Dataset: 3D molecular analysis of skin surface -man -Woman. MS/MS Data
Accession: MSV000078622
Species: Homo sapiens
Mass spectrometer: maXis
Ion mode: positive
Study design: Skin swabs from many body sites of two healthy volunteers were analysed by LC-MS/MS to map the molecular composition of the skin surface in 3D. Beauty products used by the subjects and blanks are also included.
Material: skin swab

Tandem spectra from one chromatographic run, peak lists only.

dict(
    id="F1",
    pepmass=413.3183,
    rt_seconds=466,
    peak_list=[(131.053,89),(149.010,60),(149.027,47),(153.169,98),(157.098,78),(158.967,100),(165.159,84),(241.198,64),(255.057,89),(287.008,76),(318.229,58),(355.163,80),(371.164,80),(395.363,67),(396.337,78),(396.396,60),(411.238,73),(411.371,69)]
)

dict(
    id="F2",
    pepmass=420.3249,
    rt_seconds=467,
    peak_list=[(93.124,8),(102.991,6),(110.104,6),(113.919,7),(127.116,10),(159.904,7),(171.139,100),(172.141,6),(240.203,6),(263.205,8),(279.225,8),(289.116,7),(304.802,7),(387.197,6),(401.337,6),(403.313,7),(404.306,6),(420.321,7)]
)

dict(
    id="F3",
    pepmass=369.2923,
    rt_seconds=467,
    peak_list=[(107.922,10),(115.078,11),(232.050,15),(239.239,6),(240.240,15),(248.247,14),(259.104,14),(293.300,11),(294.300,10),(301.217,12),(301.293,14),(324.809,14),(351.280,10),(367.147,11),(367.241,10),(369.297,100)]
)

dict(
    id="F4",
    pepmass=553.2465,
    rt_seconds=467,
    peak_list=[(203.260,61),(244.090,68),(255.913,100),(257.166,82),(268.136,70),(299.196,79),(305.209,73),(348.859,66),(352.897,61),(365.210,75),(407.188,61),(497.353,59),(509.239,61),(513.145,68),(519.399,61),(535.328,82),(551.362,64),(551.399,66)]
)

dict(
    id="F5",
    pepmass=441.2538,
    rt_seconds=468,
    peak_list=[(102.092,94),(113.060,40),(135.124,72),(177.156,74),(193.917,84),(239.230,100),(241.068,82),(270.137,92),(280.140,54),(295.232,38),(305.915,74),(306.894,84),(308.357,60),(327.966,80),(383.209,68),(391.277,78),(439.272,64),(439.364,98)]
)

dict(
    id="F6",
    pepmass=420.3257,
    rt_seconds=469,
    peak_list=[(101.057,9),(171.139,100),(172.144,12),(216.924,10),(263.062,12),(277.216,14),(291.268,13),(293.201,12),(300.264,17),(319.664,9),(339.261,11),(340.666,16),(377.279,6),(377.333,10),(402.319,9),(403.297,19),(404.327,13),(418.291,12)]
)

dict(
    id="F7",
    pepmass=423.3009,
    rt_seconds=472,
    peak_list=[(121.103,77),(147.082,73),(149.049,66),(217.070,73),(220.982,84),(226.960,100),(248.752,70),(256.238,75),(257.162,71),(288.926,71),(307.159,66),(313.231,89),(379.923,86),(381.267,68),(381.702,66),(406.345,71),(408.309,80),(421.231,71)]
)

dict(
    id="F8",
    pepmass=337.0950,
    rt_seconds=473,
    peak_list=[(110.008,55),(131.080,49),(137.098,77),(151.146,100),(165.172,96),(203.121,21),(212.819,57),(219.249,49),(282.283,74),(296.160,77),(335.226,51),(335.244,45),(335.252,58)]
)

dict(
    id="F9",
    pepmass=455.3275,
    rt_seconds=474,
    peak_list=[(125.131,82),(161.082,89),(183.844,11),(201.075,56),(222.084,96),(233.243,56),(239.233,51),(242.033,77),(253.201,79),(339.682,42),(391.356,53),(397.308,47),(409.186,72),(413.262,75),(414.263,68),(440.378,53),(452.314,100),(452.777,53)]
)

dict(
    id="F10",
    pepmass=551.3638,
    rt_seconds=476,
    peak_list=[(157.153,72),(205.197,64),(211.097,100),(226.945,47),(261.190,61),(277.186,58),(293.167,57),(343.213,49),(496.363,50),(497.374,51),(509.270,59),(517.305,51),(531.406,76),(540.502,59),(548.347,61),(548.859,58),(549.379,100),(549.401,78)]
)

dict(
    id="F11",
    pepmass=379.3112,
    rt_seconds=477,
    peak_list=[(169.922,8),(191.172,24),(261.187,24),(274.888,15),(303.265,24),(309.242,20),(321.317,23),(337.163,14),(337.924,15),(339.312,16),(363.352,23),(368.729,20),(377.263,16),(377.307,38),(379.313,100)]
)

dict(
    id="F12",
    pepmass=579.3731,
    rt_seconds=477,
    peak_list=[(125.091,35),(146.106,54),(199.070,39),(206.158,35),(226.953,53),(239.165,43),(287.115,40),(306.932,35),(346.210,51),(470.230,35),(490.337,42),(511.333,36),(545.418,45),(576.346,63),(576.389,39),(577.355,49),(577.392,100),(577.465,43)]
)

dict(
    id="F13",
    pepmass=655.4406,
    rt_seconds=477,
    peak_list=[(143.083,52),(147.046,58),(158.957,51),(226.948,100),(237.116,58),(337.115,77),(371.229,54),(386.234,57),(444.317,61),(453.336,56),(459.327,56),(465.348,57),(472.321,52),(621.358,54),(630.026,57),(631.020,64),(652.406,79),(653.430,70)]
)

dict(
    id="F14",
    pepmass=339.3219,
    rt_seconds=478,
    peak_list=[(114.091,25),(116.053,20),(119.088,24),(123.118,21),(125.064,22),(159.133,25),(163.147,20),(181.158,32),(209.182,20),(210.190,25),(227.128,23),(249.223,21),(296.955,22),(301.144,25),(303.298,44),(337.103,100),(337.200,21),(337.379,21)]
)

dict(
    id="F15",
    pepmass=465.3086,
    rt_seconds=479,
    peak_list=[(135.075,68),(187.045,68),(191.043,84),(330.172,74),(353.899,95),(389.719,100),(399.234,63),(401.153,67),(404.325,74),(408.344,68),(411.375,77),(412.353,70),(435.023,79),(444.354,75),(462.455,65),(463.314,90),(463.342,63),(463.375,65)]
)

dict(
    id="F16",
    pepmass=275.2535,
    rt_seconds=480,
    peak_list=[(103.074,23),(123.841,6),(137.128,16),(159.135,22),(160.144,19),(173.158,18),(236.188,17),(256.314,16),(257.247,92),(257.900,6),(258.250,100),(259.738,27),(261.029,13),(273.172,35),(275.250,37)]
)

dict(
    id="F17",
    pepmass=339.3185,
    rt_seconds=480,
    peak_list=[(91.055,17),(111.080,19),(144.147,20),(153.132,14),(177.159,13),(209.193,25),(211.164,14),(242.953,14),(257.271,14),(264.239,15),(279.228,15),(285.216,23),(301.206,30),(321.314,21),(323.247,20),(336.776,14),(337.105,100),(337.255,15)]
)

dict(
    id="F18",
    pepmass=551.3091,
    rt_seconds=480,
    peak_list=[(107.087,36),(112.078,40),(239.119,33),(313.217,36),(331.189,34),(331.214,40),(343.154,42),(360.218,33),(373.815,35),(385.714,37),(408.478,34),(433.339,53),(457.086,33),(521.465,36),(531.425,41),(548.398,36),(549.371,100),(551.317,81)]
)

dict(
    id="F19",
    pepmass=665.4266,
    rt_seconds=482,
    peak_list=[(99.042,14),(124.047,14),(212.085,18),(227.122,13),(337.280,14),(377.224,13),(388.229,13),(405.306,15),(408.929,18),(417.238,17),(438.371,19),(471.301,15),(541.419,16),(603.313,13),(662.443,25),(663.408,21),(663.445,27),(665.431,100)]
)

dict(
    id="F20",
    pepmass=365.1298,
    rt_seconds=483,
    peak_list=[(105.033,97),(185.212,26),(193.989,22),(206.968,76),(212.241,43),(226.954,45),(243.090,60),(257.134,66),(270.301,100),(274.083,60),(278.095,48),(348.320,52),(363.288,85)]
)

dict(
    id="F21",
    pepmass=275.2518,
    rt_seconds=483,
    peak_list=[(155.091,100),(203.024,45),(255.222,70),(257.244,83),(273.157,75)]
)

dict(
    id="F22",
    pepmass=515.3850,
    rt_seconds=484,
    peak_list=[(107.970,67),(111.080,91),(121.103,81),(147.080,80),(191.178,63),(196.986,76),(227.921,72),(265.136,72),(371.260,89),(387.256,61),(397.300,89),(400.297,85),(400.902,72),(440.984,69),(481.361,100),(501.324,67),(505.302,72),(513.413,67)]
)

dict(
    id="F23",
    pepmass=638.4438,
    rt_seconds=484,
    peak_list=[(121.101,52),(207.091,49),(211.147,48),(225.138,40),(226.981,60),(233.106,54),(240.926,41),(251.175,52),(253.153,53),(329.312,51),(409.315,43),(423.337,54),(453.302,48),(486.177,40),(504.842,40),(636.359,43),(636.429,60),(638.451,100)]
)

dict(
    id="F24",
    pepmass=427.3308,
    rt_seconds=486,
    peak_list=[(109.061,35),(135.082,42),(153.092,27),(158.962,27),(161.130,37),(201.165,37),(205.177,32),(226.951,33),(233.222,29),(241.136,42),(313.136,38),(327.242,38),(337.189,37),(406.983,28),(411.238,42),(412.325,38),(425.292,100),(425.357,59)]
)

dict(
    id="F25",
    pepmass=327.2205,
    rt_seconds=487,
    peak_list=[(99.016,20),(168.135,17),(184.006,20),(186.150,13),(248.241,17),(266.245,14),(267.263,20),(271.188,20),(283.260,14),(284.281,18),(284.303,20),(290.311,17),(307.152,16),(308.140,13),(325.177,17),(325.193,25),(325.281,33),(327.224,100)]
)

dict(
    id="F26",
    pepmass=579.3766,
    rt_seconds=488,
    peak_list=[(119.086,15),(126.986,16),(147.041,19),(201.100,18),(207.097,17),(239.094,24),(239.146,18),(254.889,18),(278.872,20),(323.207,24),(356.323,15),(367.157,15),(426.925,21),(447.225,17),(514.367,21),(576.393,18),(577.384,56),(579.385,100)]
)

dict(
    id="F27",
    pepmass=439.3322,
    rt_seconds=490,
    peak_list=[(115.031,20),(149.136,20),(233.179,16),(243.000,15),(323.086,20),(327.231,17),(328.179,12),(328.218,23),(331.925,17),(343.294,15),(343.328,21),(369.253,12),(373.276,17),(421.383,20),(425.380,20),(437.201,17),(437.327,68),(439.337,100)]
)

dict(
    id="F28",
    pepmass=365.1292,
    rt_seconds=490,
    peak_list=[(107.041,77),(119.112,89),(203.189,23),(226.942,73),(239.812,100),(254.876,41),(266.232,57),(269.281,32),(287.291,59),(297.199,29),(307.142,61),(322.203,54),(363.190,20),(363.231,39)]
)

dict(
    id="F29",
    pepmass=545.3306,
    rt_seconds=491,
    peak_list=[(133.123,12),(233.082,13),(240.268,8),(310.166,12),(315.270,14),(339.301,12),(353.203,9),(389.323,12),(401.153,8),(413.453,10),(418.214,9),(492.353,9),(506.341,10),(526.385,10),(542.294,9),(542.354,12),(543.395,22),(545.339,100)]
)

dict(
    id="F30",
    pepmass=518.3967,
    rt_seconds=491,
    peak_list=[(181.080,38),(215.119,39),(226.951,42),(227.130,39),(229.142,46),(245.135,46),(313.270,66),(381.307,78),(382.286,38),(447.306,83),(464.511,45),(481.190,51),(483.374,100),(484.467,37),(485.383,37),(515.376,36),(516.269,48),(516.357,42)]
)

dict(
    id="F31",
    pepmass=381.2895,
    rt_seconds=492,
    peak_list=[(115.878,10),(164.008,8),(178.063,12),(185.017,12),(261.177,6),(276.739,12),(298.260,10),(301.894,3),(305.171,8),(339.180,10),(359.199,16),(374.173,6),(377.391,13),(377.681,3),(379.184,8),(381.294,100)]
)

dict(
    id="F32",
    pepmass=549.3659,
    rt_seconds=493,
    peak_list=[(155.079,37),(159.055,37),(209.118,49),(298.346,54),(329.294,41),(338.147,38),(377.000,42),(379.330,54),(421.337,46),(482.362,54),(503.331,32),(533.239,53),(541.433,57),(546.355,41),(546.390,33),(547.341,100),(547.393,56),(547.424,48)]
)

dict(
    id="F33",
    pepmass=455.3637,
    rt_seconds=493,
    peak_list=[(107.089,17),(135.117,18),(143.112,17),(164.084,15),(199.135,22),(219.157,25),(230.162,23),(260.239,19),(265.269,22),(314.271,20),(361.905,18),(399.246,30),(435.343,16),(446.758,14),(448.362,17),(452.358,16),(452.396,13),(455.367,100)]
)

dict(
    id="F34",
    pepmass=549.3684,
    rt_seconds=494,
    peak_list=[(87.103,14),(123.041,13),(149.117,13),(183.116,12),(219.057,17),(264.265,12),(267.292,14),(327.300,14),(372.831,14),(387.245,16),(395.280,12),(495.792,15),(528.292,18),(528.420,17),(547.219,14),(547.354,21),(547.452,13),(549.375,100)]
)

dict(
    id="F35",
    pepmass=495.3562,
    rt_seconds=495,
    peak_list=[(111.118,64),(169.088,66),(247.172,74),(341.313,100),(344.246,83),(381.291,68),(399.163,58),(421.281,81),(425.762,60),(431.311,64),(441.289,66),(453.773,70),(457.303,62),(489.008,60),(492.288,62),(493.255,70),(493.368,72),(493.596,85)]
)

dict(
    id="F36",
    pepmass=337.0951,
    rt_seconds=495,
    peak_list=[(109.067,85),(153.164,75),(166.169,78),(172.101,24),(189.950,42),(195.181,62),(233.219,58),(234.860,36),(282.969,100),(284.907,80),(291.292,64),(321.325,64),(335.182,55),(335.331,55)]
)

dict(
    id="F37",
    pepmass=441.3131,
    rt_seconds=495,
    peak_list=[(114.153,13),(116.945,12),(123.116,22),(145.102,16),(151.143,15),(187.143,11),(215.183,15),(238.040,13),(251.999,15),(263.163,15),(338.184,15),(393.296,13),(400.998,14),(407.373,15),(425.408,15),(439.272,13),(439.351,31),(441.319,100)]
)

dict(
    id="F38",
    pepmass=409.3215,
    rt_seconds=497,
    peak_list=[(89.030,74),(95.048,100),(113.128,74),(153.092,89),(158.992,67),(189.013,76),(199.065,98),(233.048,63),(240.842,69),(293.113,50),(298.349,54),(325.290,52),(342.318,81),(349.198,83),(363.186,61),(386.215,57),(388.240,72),(395.367,91)]
)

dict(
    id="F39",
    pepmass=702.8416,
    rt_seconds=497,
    peak_list=[(227.140,49),(241.142,49),(255.149,43),(265.094,43),(281.144,45),(307.152,64),(353.189,62),(407.212,52),(430.911,48),(458.308,47),(522.329,48),(540.463,72),(542.432,100),(637.457,67),(683.488,61),(698.712,54),(699.475,72),(700.494,61)]
)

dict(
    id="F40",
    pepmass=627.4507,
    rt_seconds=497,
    peak_list=[(92.861,36),(189.106,33),(213.118,41),(213.153,37),(269.108,36),(340.383,38),(349.262,43),(425.353,56),(428.402,41),(437.348,33),(577.394,33),(588.379,33),(607.427,38),(611.450,35),(625.425,48),(625.461,80),(625.629,50),(627.454,100)]
)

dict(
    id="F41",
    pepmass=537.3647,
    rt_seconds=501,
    peak_list=[(125.060,55),(149.058,46),(189.127,51),(211.129,100),(226.948,55),(336.918,36),(342.398,41),(494.352,46),(495.335,52),(500.397,39),(516.188,39),(520.429,34),(521.197,56),(526.280,53),(534.273,39),(535.267,41),(535.327,40),(535.364,57)]
)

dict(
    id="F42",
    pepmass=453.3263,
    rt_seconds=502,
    peak_list=[(105.951,41),(141.088,48),(163.921,48),(179.106,41),(182.059,38),(201.900,52),(303.976,40),(337.331,54),(341.313,45),(345.207,44),(389.264,38),(399.365,53),(405.270,43),(420.284,50),(433.372,48),(450.332,47),(451.305,100),(451.341,89)]
)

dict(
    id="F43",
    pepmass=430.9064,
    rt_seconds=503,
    peak_list=[(107.084,39),(158.957,33),(159.115,22),(184.881,29),(186.137,25),(226.952,100),(227.947,34),(275.254,21),(275.277,31),(342.969,23),(356.939,29),(362.925,63),(363.242,35),(391.273,40),(413.345,71),(414.350,23),(429.243,25),(429.367,62)]
)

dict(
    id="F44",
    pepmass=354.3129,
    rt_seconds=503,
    peak_list=[(127.091,16),(177.085,18),(216.918,15),(252.849,16),(285.234,18),(292.976,10),(295.280,16),(308.308,20),(314.292,23),(319.151,19),(331.302,57),(332.305,17),(333.307,15),(334.300,13),(351.231,24),(352.207,20),(352.332,16),(354.317,100)]
)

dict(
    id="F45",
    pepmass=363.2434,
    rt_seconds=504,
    peak_list=[(121.981,32),(136.174,57),(149.022,57),(158.964,98),(178.053,15),(223.022,35),(226.955,50),(247.303,44),(249.191,52),(251.121,100),(251.187,17),(251.263,23),(252.037,11),(267.959,41),(344.815,34),(360.191,23),(361.238,58),(361.303,33)]
)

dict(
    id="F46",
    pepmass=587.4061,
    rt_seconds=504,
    peak_list=[(109.106,24),(131.094,20),(155.106,17),(165.047,27),(229.148,21),(250.157,21),(263.128,27),(275.119,17),(283.270,19),(390.753,17),(393.358,24),(425.346,45),(465.284,19),(546.506,18),(585.412,20),(585.475,26),(585.692,24),(587.408,100)]
)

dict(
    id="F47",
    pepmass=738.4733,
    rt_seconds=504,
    peak_list=[(131.082,33),(153.862,29),(189.122,25),(253.107,27),(261.122,29),(282.152,28),(391.226,27),(403.289,27),(442.259,29),(465.331,35),(481.238,26),(578.379,25),(699.311,30),(725.457,26),(735.471,100),(736.417,26),(736.466,76),(738.475,67)]
)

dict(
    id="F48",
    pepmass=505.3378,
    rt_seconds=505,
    peak_list=[(147.034,32),(184.895,51),(251.992,31),(252.871,30),(291.194,35),(303.892,28),(304.250,32),(379.276,44),(391.112,59),(393.362,34),(461.338,54),(467.346,43),(468.354,41),(485.334,53),(503.332,31),(503.346,41),(503.360,100),(503.416,38)]
)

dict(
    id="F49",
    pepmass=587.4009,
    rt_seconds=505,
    peak_list=[(261.145,19),(285.156,25),(359.146,19),(447.861,20),(453.874,20),(456.367,20),(476.309,18),(519.358,20),(533.376,19),(546.972,21),(549.359,27),(551.400,26),(567.422,18),(574.900,29),(584.363,19),(584.407,20),(585.391,35),(587.409,100)]
)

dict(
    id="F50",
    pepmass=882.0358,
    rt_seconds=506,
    peak_list=[(222.146,19),(226.945,20),(252.875,16),(359.131,22),(498.414,20),(502.889,17),(518.496,18),(519.503,18),(610.919,18),(850.870,17),(862.509,18),(868.910,18),(878.500,24),(878.555,35),(878.618,19),(878.842,19),(879.604,37),(882.040,100)]
)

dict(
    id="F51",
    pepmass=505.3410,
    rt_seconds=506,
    peak_list=[(109.063,11),(130.068,9),(131.084,12),(207.100,9),(296.921,8),(324.192,10),(345.292,13),(364.796,8),(377.139,11),(377.719,10),(401.468,8),(425.457,6),(434.321,10),(436.294,10),(467.351,8),(486.392,6),(503.403,9),(505.347,100)]
)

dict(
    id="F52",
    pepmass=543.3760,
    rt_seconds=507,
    peak_list=[(177.040,15),(270.991,18),(281.277,16),(304.167,17),(314.285,17),(336.926,18),(362.056,28),(379.229,16),(410.822,17),(411.311,18),(411.371,12),(478.344,18),(479.335,16),(507.380,13),(540.403,15),(541.327,18),(541.835,17),(543.384,100)]
)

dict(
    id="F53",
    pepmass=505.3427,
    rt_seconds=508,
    peak_list=[(123.043,7),(161.803,7),(249.103,5),(252.878,6),(320.846,7),(358.075,8),(360.199,5),(437.305,7),(437.413,8),(439.418,8),(463.414,6),(474.747,5),(490.412,8),(491.369,10),(502.528,8),(503.315,15),(503.349,7),(505.347,100)]
)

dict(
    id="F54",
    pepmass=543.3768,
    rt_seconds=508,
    peak_list=[(122.945,71),(134.036,37),(135.115,60),(149.126,71),(254.806,51),(259.196,100),(295.297,43),(386.152,63),(412.312,60),(428.789,79),(448.897,60),(505.383,69),(509.378,68),(523.398,62),(525.376,59),(540.343,59),(541.385,56),(541.840,60)]
)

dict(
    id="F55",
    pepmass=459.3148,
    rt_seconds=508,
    peak_list=[(105.074,88),(135.112,39),(139.149,52),(173.129,61),(175.985,88),(193.125,94),(219.092,63),(306.880,52),(308.091,59),(317.241,59),(341.287,66),(415.349,53),(423.366,52),(431.998,55),(445.383,67),(456.354,64),(456.894,44),(457.308,100)]
)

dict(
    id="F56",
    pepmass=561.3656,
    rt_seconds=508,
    peak_list=[(184.890,22),(207.163,19),(208.112,27),(227.206,18),(281.127,19),(377.298,20),(379.431,20),(387.189,22),(399.191,18),(403.273,21),(436.311,19),(495.366,21),(519.331,20),(556.100,19),(558.411,25),(559.399,39),(559.725,19),(561.373,100)]
)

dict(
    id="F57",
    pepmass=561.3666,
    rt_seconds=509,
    peak_list=[(127.015,9),(172.109,12),(179.101,10),(297.233,11),(307.149,12),(319.248,14),(341.306,12),(369.016,11),(493.352,22),(495.357,10),(519.340,11),(541.412,11),(542.299,10),(547.396,10),(558.390,10),(559.128,10),(559.398,28),(561.374,100)]
)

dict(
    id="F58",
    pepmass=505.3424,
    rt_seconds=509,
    peak_list=[(135.078,9),(169.197,7),(205.122,7),(223.123,8),(265.252,8),(267.836,6),(367.115,8),(374.200,6),(379.311,7),(391.301,6),(438.329,6),(461.323,6),(461.390,6),(465.340,8),(485.466,7),(495.295,8),(503.330,8),(505.347,100)]
)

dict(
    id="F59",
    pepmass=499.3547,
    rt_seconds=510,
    peak_list=[(78.890,23),(109.063,22),(115.895,24),(139.112,26),(162.936,19),(164.942,23),(226.947,41),(252.903,31),(362.939,17),(419.187,23),(431.241,26),(459.329,60),(460.313,23),(461.338,43),(465.353,19),(475.393,19),(478.658,21),(499.362,100)]
)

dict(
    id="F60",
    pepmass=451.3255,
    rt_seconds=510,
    peak_list=[(127.936,3),(135.057,20),(158.962,34),(239.236,25),(353.280,24),(371.394,15),(381.302,26),(382.302,24),(383.372,18),(415.349,23),(424.834,27),(448.978,27),(449.325,100),(449.454,10)]
)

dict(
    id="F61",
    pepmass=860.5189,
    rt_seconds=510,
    peak_list=[(337.108,100),(352.243,46),(393.288,37),(422.233,39),(455.250,39),(461.326,35),(527.454,45),(532.201,35),(545.349,39),(650.391,35),(694.824,38),(708.786,40),(728.823,43),(813.494,35),(839.097,35),(856.576,36),(857.546,42),(860.532,50)]
)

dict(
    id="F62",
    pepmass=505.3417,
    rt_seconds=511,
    peak_list=[(113.071,69),(191.103,69),(211.129,53),(233.118,53),(252.877,61),(300.816,80),(319.668,60),(324.006,72),(379.319,60),(382.403,55),(429.301,57),(463.351,100),(464.246,59),(468.458,53),(481.402,55),(485.418,100),(502.369,60),(503.335,93)]
)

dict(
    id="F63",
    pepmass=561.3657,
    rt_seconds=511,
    peak_list=[(243.146,100),(247.094,68),(274.110,68),(290.138,68),(307.711,79),(350.288,53),(428.073,64),(429.330,89),(466.741,68),(477.357,79),(493.343,47),(495.370,70),(540.757,74),(545.374,81),(558.779,51),(559.311,53),(559.389,72),(559.427,77)]
)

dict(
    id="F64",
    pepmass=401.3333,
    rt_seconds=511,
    peak_list=[(105.082,90),(109.063,83),(109.100,71),(135.119,85),(157.103,79),(161.130,92),(199.152,77),(201.191,92),(241.170,98),(269.238,75),(271.208,73),(273.139,100),(274.238,79),(291.266,73),(383.365,92),(385.355,65),(395.295,87),(399.311,67)]
)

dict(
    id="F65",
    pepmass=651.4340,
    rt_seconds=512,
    peak_list=[(136.044,24),(249.144,24),(281.841,27),(291.153,27),(337.116,24),(374.230,24),(409.315,34),(477.400,26),(484.383,25),(515.184,26),(529.802,26),(532.301,24),(591.341,32),(595.414,24),(613.352,29),(626.698,34),(648.422,41),(649.426,100)]
)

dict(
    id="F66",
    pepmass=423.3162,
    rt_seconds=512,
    peak_list=[(117.068,68),(125.060,88),(167.068,62),(185.128,74),(191.178,100),(216.923,86),(225.015,82),(229.202,76),(257.223,58),(341.276,52),(357.974,34),(397.312,84),(416.213,66),(420.880,26),(421.237,58),(421.358,68)]
)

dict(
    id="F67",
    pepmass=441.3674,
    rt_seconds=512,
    peak_list=[(76.024,16),(107.084,14),(109.103,15),(122.104,13),(126.117,15),(133.098,13),(135.115,12),(143.086,13),(159.127,20),(175.146,12),(221.159,14),(287.233,17),(341.419,14),(373.261,13),(421.023,14),(438.792,12),(439.413,12),(441.372,100)]
)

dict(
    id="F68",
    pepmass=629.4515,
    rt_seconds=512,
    peak_list=[(149.092,23),(175.141,21),(193.076,20),(209.838,21),(213.109,25),(218.165,25),(255.155,20),(313.262,21),(347.147,24),(355.210,24),(373.215,100),(374.234,22),(441.369,27),(484.396,24),(486.357,21),(577.432,20),(611.441,29),(613.450,25)]
)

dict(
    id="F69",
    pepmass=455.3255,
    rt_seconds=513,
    peak_list=[(147.118,14),(148.122,13),(201.055,16),(227.182,18),(254.736,15),(284.165,15),(292.132,20),(294.733,19),(320.871,19),(325.286,18),(382.363,16),(388.263,14),(388.298,22),(395.283,25),(438.496,22),(439.392,18),(453.371,15),(455.330,100)]
)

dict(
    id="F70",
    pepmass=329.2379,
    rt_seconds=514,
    peak_list=[(145.102,44),(152.148,55),(253.175,35),(262.108,31),(268.256,66),(286.280,100),(313.301,43),(321.774,22),(326.227,53)]
)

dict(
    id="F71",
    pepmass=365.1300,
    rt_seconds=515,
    peak_list=[(111.042,51),(158.972,45),(203.101,46),(226.955,100),(243.090,33),(252.872,45),(259.181,39),(284.776,53),(333.944,38),(352.366,45),(361.281,26),(363.205,45),(363.292,45)]
)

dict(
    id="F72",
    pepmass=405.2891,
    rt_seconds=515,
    peak_list=[(135.085,100),(149.058,67),(239.227,53),(259.062,90),(297.199,48),(337.107,50),(399.465,20),(399.493,67),(403.300,68)]
)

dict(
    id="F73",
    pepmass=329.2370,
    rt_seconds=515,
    peak_list=[(230.866,26),(263.198,24),(285.280,17),(286.279,19),(288.294,20),(296.170,22),(303.286,22),(304.292,18),(306.197,17),(326.965,14),(327.188,31),(327.253,15),(329.241,100)]
)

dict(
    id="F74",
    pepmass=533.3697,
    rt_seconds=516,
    peak_list=[(75.071,19),(203.254,26),(329.240,22),(341.298,21),(358.302,23),(365.036,20),(393.252,22),(397.233,29),(449.311,23),(464.353,16),(465.198,19),(493.326,22),(524.624,15),(524.784,13),(530.346,22),(531.145,21),(531.360,100),(531.431,21)]
)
